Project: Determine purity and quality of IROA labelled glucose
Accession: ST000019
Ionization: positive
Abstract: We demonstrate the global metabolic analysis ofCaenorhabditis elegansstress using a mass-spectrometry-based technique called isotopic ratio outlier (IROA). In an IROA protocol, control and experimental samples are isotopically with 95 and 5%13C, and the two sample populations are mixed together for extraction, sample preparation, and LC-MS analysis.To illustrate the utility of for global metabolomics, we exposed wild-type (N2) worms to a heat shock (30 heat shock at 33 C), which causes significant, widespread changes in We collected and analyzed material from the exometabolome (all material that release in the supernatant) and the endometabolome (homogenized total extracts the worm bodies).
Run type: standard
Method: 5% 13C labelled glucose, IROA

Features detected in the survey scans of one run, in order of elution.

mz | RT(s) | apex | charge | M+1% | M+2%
126.990 | 607 | 1.3e5 | - | - | -
146.062 | 607 | 2.9e5 | - | - | -
105.034 | 608 | 2.2e5 | - | - | -
102.031 | 608 | 2.1e5 | - | - | -
102.038 | 608 | 1.6e5 | - | - | -
145.086 | 608 | 1.4e5 | - | - | -
88.079 | 608 | 1.4e5 | - | - | -
311.185 | 608 | 1.6e5 | - | - | -
83.050 | 608 | 1.3e5 | - | - | -
171.174 | 608 | 1.3e5 | - | - | -
88.085 | 609 | 1.3e5 | - | - | -
122.069 | 609 | 1.3e5 | - | - | -
124.039 | 610 | 1.6e5 | - | - | -
228.117 | 610 | 1.4e5 | - | - | -
94.547 | 610 | 2.0e5 | - | - | -
100.087 | 610 | 1.9e5 | - | - | -
143.070 | 610 | 1.3e5 | - | - | -
150.037 | 610 | 1.3e5 | - | - | -
146.053 | 610 | 1.4e5 | - | - | -
181.993 | 610 | 1.4e5 | - | - | -
74.069 | 611 | 1.4e5 | - | - | -
122.060 | 611 | 1.1e6 | - | - | -
185.154 | 611 | 3.9e5 | - | - | -
146.062 | 611 | 2.9e5 | - | - | -
265.257 | 611 | 2.3e5 | - | - | -
112.076 | 611 | 1.6e5 | - | - | -
445.120 | 611 | 1.3e5 | - | - | -
194.111 | 611 | 1.3e5 | - | - | -
438.170 | 612 | 3.6e5 | - | - | -
442.202 | 612 | 2.7e5 | - | - | -
116.053 | 612 | 1.4e5 | - | - | -
433.105 | 612 | 1.4e5 | - | - | -
237.185 | 612 | 1.3e5 | - | - | -
441.189 | 612 | 1.3e5 | - | - | -
99.014 | 613 | 3.8e5 | - | - | -
123.545 | 613 | 1.6e5 | - | - | -
103.038 | 613 | 1.6e5 | - | - | -
377.117 | 613 | 3.4e5 | - | - | -
193.100 | 613 | 1.3e5 | - | - | -
281.095 | 614 | 2.8e5 | - | - | -
